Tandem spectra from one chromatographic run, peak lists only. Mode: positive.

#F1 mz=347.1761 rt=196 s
strong (>30%): 103.0711 115.0062 142.0270 163.0706 181.0444 188.9909 192.1118 201.0597 221.1770 233.0521 256.0183 263.1007 269.0937 283.1778 298.1236 299.0359 311.0803 321.1133 326.1014 326.8683 328.0669 329.1315 337.0039 337.0508 337.0843 341.0544 345.1219 345.1783

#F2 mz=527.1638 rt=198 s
strong (>30%): 181.0490
medium (5-30%): 155.0686 182.0531 185.0799 199.0595 200.0661 343.1045 451.8384 498.4930
weak (<5%): 125.0574 153.0600 157.0848 181.0797 184.0760 201.0057 251.0611 311.1155 320.8751 325.0812 332.9430 344.0991 391.9307 435.8396 463.5610 476.6648 488.8514 489.1566 507.8272

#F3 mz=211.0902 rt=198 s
strong (>30%): 149.0586
medium (5-30%): 105.0367 150.0618 191.9821

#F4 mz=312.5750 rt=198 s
strong (>30%): 138.0326 146.1066 160.9884 181.0533 182.0511 197.0127 212.9834 230.9254 251.0368 252.1664 285.0710 286.0342 295.0195 297.0967
medium (5-30%): 125.0903 169.0475 189.0187 199.0600 227.0927 232.9081 258.0837 261.0724 265.0056 278.2311 283.0091 289.1935 294.9218 301.7409

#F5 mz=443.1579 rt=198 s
strong (>30%): 89.0586 233.0774
medium (5-30%): 133.0866 176.0486 203.0756 234.0823 253.0516 265.1390 265.1681 285.2032 290.8936 299.8971 322.1156 327.1982 334.8286 343.8023 350.8663 355.0946 363.0427 370.8654 380.8623 389.1698 393.1255 424.0120 425.2266 428.2650 435.0759 441.2090

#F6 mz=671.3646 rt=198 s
strong (>30%): 166.0458 249.0761 282.1293 291.0911 325.0940 328.1468 331.0952 393.9876 441.3791 464.1339 482.0522 488.5072 488.9073 525.1252 526.9958 528.7628 548.7671 556.5737 566.5916 572.3407 576.0092 597.2108 607.9637 629.1002 638.7567 645.7200 669.2635 669.3908

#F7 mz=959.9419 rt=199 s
strong (>30%): 297.1020 337.1459 341.9337 388.8946 428.1258 444.1711 469.2611 471.0042 479.9850 500.9874 644.0090 681.1963 700.9701 714.9476 751.4695 795.6282 816.9419 868.1289 881.7942 920.6838 930.3273 957.4796 958.0084
medium (5-30%): 644.5316 785.2244 817.0087 865.0475 902.0345

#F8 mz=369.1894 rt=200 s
strong (>30%): 86.0942 103.0724 133.0858 139.0726 151.0565 177.1092 208.0566 219.0809 222.0397 237.0276 251.0359 251.1314 265.1678 284.1902 295.1479 304.9587 309.1632 310.1864 313.2032 328.8785 345.6788 349.2070 353.2217 366.6952 367.1935 367.2779
medium (5-30%): 238.0090 241.1808

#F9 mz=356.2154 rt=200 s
strong (>30%): 89.0611 103.0745 133.0837 177.1153
medium (5-30%): 117.0881 134.0868 173.0998 179.1198 181.0879 209.1326 210.1490 237.0303 243.1503 257.1037 266.8529 281.1315 283.1795 292.8970 308.9148 327.2006 327.9436 336.9015 338.9105 347.2054 354.3605
weak (<5%): 210.1090

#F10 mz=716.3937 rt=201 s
strong (>30%): 201.9898 205.0405 299.9246 301.1064 303.0895 329.8181 339.0363 425.1230 512.8817 536.8029 540.9080 564.2836 565.7901 575.2362 582.2225 625.1520 633.1917 658.1315 693.1246 698.1116 714.2920 714.4689 714.5854
medium (5-30%): 148.1432 338.6777 688.4619

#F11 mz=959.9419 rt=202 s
strong (>30%): 175.9788 229.9261 260.9608 316.9051 374.8625 418.1298 435.9558 447.0128 469.3940 497.1983 507.3585 515.0519 543.9519 558.7468 578.9204 616.9218 641.9101 782.7034 784.6693 795.7048 819.3587 839.2203 853.1323 864.9551 875.7665 940.9912 949.9770 957.9993

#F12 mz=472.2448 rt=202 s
strong (>30%): 133.0864 191.0952 191.1244 221.1420 230.0717 244.1721 251.1239 325.3806 325.8370 330.9826 359.8697 369.8840 378.8724 379.0918 389.8723 406.8999 410.8843 412.1515 428.0676 433.8296 434.8678 450.1460 455.3094 459.3964 460.9649 470.1138 470.2555
medium (5-30%): 177.1078

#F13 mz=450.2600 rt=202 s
strong (>30%): 99.9876 133.0850 177.1131 208.0945 258.1660 293.0172 309.8772 350.8611 355.1155 376.9171 383.9455 389.1874 394.1924 399.1643 408.1364 411.1431 427.8844
medium (5-30%): 251.1237 291.0763 311.1412 320.3196 391.2368 395.1972 419.0606 429.1586 432.2738 432.8783 433.3033

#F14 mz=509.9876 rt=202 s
strong (>30%): 453.9532 498.4891 507.4976
medium (5-30%): 193.1495 196.1063 207.0962 237.0148 238.0429 256.8539 257.2481 263.9076 268.0137 281.9904 284.0921 289.0958 312.1718 313.1127 321.9246 339.8496 379.1356 404.9835 422.8636 424.4600 475.2570 480.9955 498.9955 499.6069 508.0070

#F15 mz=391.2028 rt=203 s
strong (>30%): 89.0566 103.0742 133.0861 167.0732 239.1345 380.2184 381.2382 388.7068 388.8923 389.2072
medium (5-30%): 147.1015 151.0872 188.1005 215.0449 285.1786 291.0704 302.1937 345.1890 373.1627 382.1178

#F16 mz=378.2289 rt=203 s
strong (>30%): 89.0569 103.0733 104.0770 133.0845 147.0994 177.1107 221.1387
medium (5-30%): 89.0806 113.0605 163.0379 209.1054 209.1310 222.1323 237.1241 239.1373 254.8704 277.0138 285.0810 287.1552 289.8315 315.1931 318.9003 327.1951 327.8816 356.8805 359.0336 359.2458 376.2074

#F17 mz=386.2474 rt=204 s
strong (>30%): 103.0710 147.1025 167.0686 176.1398 177.1107 184.0759 191.1305 195.1092 199.7651 207.1035 215.0539 221.1446 235.1563 240.1106 254.1474 277.1083 303.1368 310.9108 311.1203 311.1792 314.8464 316.8483 329.1379 332.8436 343.1756 351.1958 380.2368 384.7031

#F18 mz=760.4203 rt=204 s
strong (>30%): 167.1168 195.1150 219.0150 265.1132 277.1016 289.1845 341.0990 344.1367 355.0989 417.1480 452.1725 459.9245 520.8423 564.8442 647.1416 651.2754 665.2012 675.3257 687.2160 757.4896 757.7594 758.1909 758.4364
medium (5-30%): 420.8040 584.5275 692.5688 748.3884 757.2590

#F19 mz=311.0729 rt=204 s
strong (>30%): 156.0115 156.0763 245.1034
medium (5-30%): 108.0456 155.0671 157.0781 173.0562 218.0219 236.0342 309.2041

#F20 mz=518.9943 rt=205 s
strong (>30%): 171.0009 264.0758 321.9285 332.9921 363.2766 391.1048 446.2484 454.9803 464.6888 498.4936 507.4966 512.0315 516.5103 516.7920 517.3025
medium (5-30%): 161.0929 175.1442 286.1161 362.9303 385.0586 424.9154 435.1577 442.0072 453.5180 454.3844 500.1335 503.8782 516.2692

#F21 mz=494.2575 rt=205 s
strong (>30%): 103.0353 166.1529 221.1377 265.0593 265.1564 296.8839 310.0809 326.0370 360.2033 370.3106 422.1323 450.4644 469.4816 471.9016 476.3543 485.8228 494.2649
medium (5-30%): 90.0665 133.0750 252.1513 285.0221 313.1615 440.1217 451.1093 477.2364 490.7919 491.2519 491.7685

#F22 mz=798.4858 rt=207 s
strong (>30%): 103.0763 200.0838 238.0502 351.0947 376.8964 458.0966 486.8073 517.2784 561.7575 666.7513 715.2542 782.4810 791.4973
medium (5-30%): 147.0970 209.1336 315.0247 345.1069 432.9572 439.0904 471.1432 564.7136 582.2744 672.7416 687.8913 701.4636 725.7910 781.4734 795.4532

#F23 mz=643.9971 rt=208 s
strong (>30%): 181.0455 253.0874 292.8968 316.8061 359.0883 362.0279 371.0793 376.4359 389.0434 391.0502 393.8490 420.1783 420.9443 434.7343 434.8597 446.8687 447.1824 450.7751 451.2189 468.1651 524.2738 558.9117 572.5504 597.3119 613.2421 614.2518 624.7872 636.8242

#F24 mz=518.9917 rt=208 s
strong (>30%): 133.0867 177.1156 498.4893 498.5032 507.4937 507.9971 516.2812
medium (5-30%): 175.1459 177.1377 248.9181 279.0035 283.1676 305.8307 330.9348 359.1600 362.9309 377.0894 388.3503 392.8481 393.9064 405.2607 469.7495 471.1523 476.2488 480.4862 493.2899 509.4890 510.5224

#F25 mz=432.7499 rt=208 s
strong (>30%): 103.0732 133.0861 147.1024 424.2499
medium (5-30%): 85.0936 89.0563 134.0829 173.1041 189.0478 191.1253 210.1147 232.1268 242.9403 254.1670 280.1254 293.1433 298.1679 321.1277 366.8758 378.3980 381.1917 407.1253 424.7405

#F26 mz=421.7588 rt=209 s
strong (>30%): 89.0582 103.0729 133.0867
medium (5-30%): 90.0619 104.0782 109.0976 147.0984 164.0985 166.0891 173.1011 177.1119 178.0388 178.1085 193.1250 206.1290 209.1304 217.1279 233.0692 265.1634 276.8610 292.1003 298.9465 317.0124 327.2004 342.9441 400.8805 402.9878 419.0069

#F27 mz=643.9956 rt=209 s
strong (>30%): 167.0702 194.0972 252.0957 258.0927 271.0550 280.0508 296.1041 340.8825 342.0557 348.1633 383.0816 385.0566 392.0789 405.8736 424.4716 427.5063 439.2579 487.1480 504.7399 506.7687 588.6765 589.0911 595.8798 641.2766 641.3500 641.8472 642.2278 642.3337

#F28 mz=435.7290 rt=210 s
strong (>30%): 107.0643 129.0714 133.0824 152.0477 153.1243 171.1023 210.1173 228.1734 231.1331 245.1545 249.1089 283.1798 284.8484 289.1808 300.1504 307.1173 313.0828 327.6970 330.2154 338.1359 354.8371 379.8740 396.8790 402.7241 404.1378 418.2621 433.8017 434.2163

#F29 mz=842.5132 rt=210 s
strong (>30%): 133.0828 134.0901 177.1148 331.0941 345.0531 353.2226 370.0707 371.1530 387.1317 409.2136 411.1406 412.2842 549.0952 563.6733 567.7770 605.9392 612.2166 639.2120 641.2247 668.3705 674.7593 683.4247 742.9036 746.2356 747.7115 794.7473 825.5082 826.4964

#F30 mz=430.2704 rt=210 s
strong (>30%): 103.0727 147.1018 177.1098 217.1951
medium (5-30%): 133.0805 151.0461 211.1712 269.1329 275.1155 283.1739 296.2086 317.0066 320.1212 339.9115 350.4123 351.2047 367.1068 370.8885 371.1115 375.2436 389.8961 391.2441 398.4283 402.8753 408.1945 420.1118 422.1765 424.2591

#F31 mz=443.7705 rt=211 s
strong (>30%): 89.0579 103.0743 133.0856 147.0992 177.1103
medium (5-30%): 87.0457 117.0894 130.0854 131.0686 134.0889 144.0760 147.0581 166.0556 173.0950 195.1104 197.9542 217.1274 232.1298 235.1555 283.1785 327.2460 331.1584 341.2121 353.2201 361.1842 362.7236 384.4450 396.9936

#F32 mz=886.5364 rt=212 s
strong (>30%): 147.0951 209.1567 249.0113 287.1671 293.0712 388.0328 473.1055 502.4996 537.3115 562.0662 582.1915 586.1416 588.8447 646.7358 661.2024 703.2115 715.8147 735.7919 736.0187 758.1584 794.7042 796.9805 869.5044 882.2025
medium (5-30%): 133.0874 267.1310 770.3881 864.7586

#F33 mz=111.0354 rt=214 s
strong (>30%): 74.9289 87.0010 88.0210 97.0272 99.0128
medium (5-30%): 100.0309

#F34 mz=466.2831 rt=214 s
strong (>30%): 89.0576 103.0746 133.0847 147.1020 177.1137 221.1385
medium (5-30%): 135.1017 173.0990 191.0208 199.1262 231.0341 244.0099 251.1292 297.1855 303.3176 323.2026 330.8948 356.1714 361.2016 389.1381 410.8492 414.9633 415.6989 428.8559 451.3456 463.2825 464.2294 464.7681

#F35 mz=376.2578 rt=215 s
strong (>30%): 257.1723 305.0946
medium (5-30%): 81.0320 149.1350 163.0709 179.1424 231.0708 240.1723 256.1084 258.1772 289.1016 307.1699 311.0597 315.0421 320.3246 321.1829 323.2248 324.8758 345.1242 349.2274 358.8884 360.8724 364.8896
weak (<5%): 297.3471 327.1165 328.9153

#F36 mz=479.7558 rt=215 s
strong (>30%): 103.0691 103.0842 107.0498 161.0624 166.0836 194.1136 196.0489 232.1243 262.1266 283.0929 291.0976 295.8625 324.0739 365.4127 367.8695 380.9453 382.9024 390.9240 403.2026 406.1894 423.1899 428.8575 450.3190 461.9110 464.8642 468.2728 476.7855 477.7717

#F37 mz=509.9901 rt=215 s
strong (>30%): 303.1141 426.7368 476.7571 487.2465 498.4899 498.9920 507.4965 508.0048
medium (5-30%): 101.0617 176.1039 206.0843 225.9357 229.9243 290.0886 295.9938 307.0682 433.1715 438.1340 443.7358 445.2103 453.1158 466.2543 480.4761 480.9914 481.4837 490.1980 498.5993 508.2587

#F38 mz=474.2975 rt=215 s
strong (>30%): 89.0601 133.0877 162.0770 189.0388 207.0376 207.8928 211.0132 215.1421 247.0817 250.9379 282.0702 299.2007 320.1771 333.1300 348.9073 359.2625 362.2215 392.9275 401.1304 413.2970 428.0763 439.2395 454.8425 455.9902 458.1028 462.9094 463.5103 465.9215

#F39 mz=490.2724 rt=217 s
strong (>30%): 87.0408 118.0567 121.0582 133.0833 147.1058 148.1095 177.1151 184.1169 195.1076 208.0874 233.0298 239.1335 265.1221 265.1598 371.2184 375.0579 388.8712 413.2169 416.8661 433.2324 433.9557 461.3107 464.8921 488.1476
medium (5-30%): 169.0043 216.1273 245.1352 323.2199

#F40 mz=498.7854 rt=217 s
strong (>30%): 441.1521
medium (5-30%): 89.0558 133.0845 147.1011 177.1116 185.9506 185.9813 219.1252 240.0360 240.1466 246.9206 275.1284 286.7663 320.0990 322.9334 327.2094 332.3138 342.3141 361.8392 372.1196 404.9771 427.1023 440.1577 456.8822 463.0172 488.3144 496.1308 496.2970

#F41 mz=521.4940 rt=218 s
strong (>30%): 133.0871 498.4888 507.5018 507.9833
medium (5-30%): 147.1013 173.0583 183.1037 210.0730 212.9145 233.0731 328.9291 342.9194 349.1591 364.1374 370.1322 374.2355 433.3314 441.0888 441.1502 454.9340 464.0215 471.3531 483.2637 484.8547 498.9937 504.0632 513.2979 519.2962

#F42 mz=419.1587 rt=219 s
strong (>30%): 89.0586 205.0854 315.0898 330.1086 383.1471 401.1615
medium (5-30%): 133.0859 165.1266 167.0705 217.0858 226.0275 235.0973 236.0939 247.0955 263.0700 265.1027 267.0704 278.0186 323.1312 331.1208 339.1318 339.8636 343.1390 370.1410 384.1545 392.4591 402.1605 416.9878

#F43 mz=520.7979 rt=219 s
strong (>30%): 103.0725 117.0890 177.1130 475.1578 498.4998 507.5008 512.8159
medium (5-30%): 89.0560 100.1045 133.0959 137.1022 147.1028 196.0096 231.1193 253.1598 257.0333 261.9042 267.9087 312.9607 330.3765 342.9152 449.3304 449.9594 453.8047 477.6850 480.0563 495.1562 519.0106

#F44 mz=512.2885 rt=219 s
strong (>30%): 89.0567 90.0617 95.0091 103.0758 117.0912 147.1034 216.9565 237.1708 311.9622 339.8834 339.9840 347.8620 370.0896 404.9729 468.5514 498.4914 507.5040 507.9966 509.3121
medium (5-30%): 133.0861 151.9796 253.1670 350.0794 354.9152 370.9771 390.1922 500.4935 501.3420

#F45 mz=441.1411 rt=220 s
strong (>30%): 89.0600 90.0653 133.0799 177.1109 181.0452 282.8986 288.1700 407.1855 423.8519 441.1459
medium (5-30%): 134.0898 135.0786 167.1442 168.1035 221.0954 235.1666 243.1147 249.1133 335.2256 343.1568 349.1731 371.2355 396.8709 397.2414 415.2533 424.1564 437.2255 439.1995

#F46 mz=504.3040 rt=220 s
strong (>30%): 215.1265
medium (5-30%): 133.0957 135.0020 135.0793 145.0938 170.1142 215.0695 272.1823 275.8524 285.1108 288.9154 302.9789 306.9645 310.8893 330.8969 351.0081 365.1796 367.7276 387.9595 388.8851 400.9852 403.2154 416.8690 428.9063 438.8409 442.1519 444.2696 502.2500

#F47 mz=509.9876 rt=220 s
strong (>30%): 498.4905 498.9924 507.4975
medium (5-30%): 109.0994 178.1107 202.0307 207.1340 213.1029 238.0998 259.9324 273.8250 281.1324 287.1375 293.1434 342.9242 349.8562 352.9189 363.3694 382.2767 383.9842 387.9319 394.2298 414.8513 444.2361 461.1344 492.8263 507.3192 507.9986

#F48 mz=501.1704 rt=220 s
strong (>30%): 95.0883 103.0737 133.0876 143.0945 147.0929 205.1449 215.1272 226.9498 229.1460 229.9340 276.0279 291.8528 309.1092 312.2128 316.3037 319.1110 324.9774 350.1574 368.9235 389.8808 395.4743 399.1236 423.8612 427.8265 441.1677 469.7697 493.1652 499.0093

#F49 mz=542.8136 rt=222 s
strong (>30%): 103.0753 133.0839 180.0846 196.9106 221.0500 221.2178 233.1067 249.0139 254.0495 261.1218 303.8212 311.1982 327.2097 354.3265 359.8700 391.2329 424.4744 454.0688 474.8544 484.2551 498.9924 507.4772 517.1409 526.7361 535.1421 540.3594 540.7715 541.2634

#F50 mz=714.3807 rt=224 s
strong (>30%): 279.0508 353.2208 397.2358 443.2870 475.0486 517.0162 532.8008 584.8559 587.2827 711.9240 712.4169
medium (5-30%): 133.0839 229.0468 265.1728 271.1479 296.0695 355.0899 369.1729 416.1679 453.1866 458.7227 588.4339 610.6999 638.2036 658.9421 659.2808 691.7327 695.1719

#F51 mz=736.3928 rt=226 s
strong (>30%): 133.0882 147.0815 188.1241 191.0924 192.0731 221.1409 310.1873 311.1266 320.1716 348.8593 411.1276 458.0922 468.7856 481.0727 501.0682 507.8147 511.9788 570.8286 585.4632 597.8699 659.0063 681.9249 697.7545 699.3950 721.1326 733.9474 734.4203 734.4581

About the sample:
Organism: Homo sapiens
Acquired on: maXis
Preparation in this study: Skin swabbed with moist swab (50% ethanol), extracted in ethanol-water 1:1, internal standards sulfadimethoxine and sulfachloropyridazine; reverse phase C18, ESI positive, maXis QTOF.
Method: C18 reverse phase, ESI positive, maXis
Clinical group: healthy
Material: facial skin swab
Extract: ethanol-water 1:1
Title: Shiseido skin samples
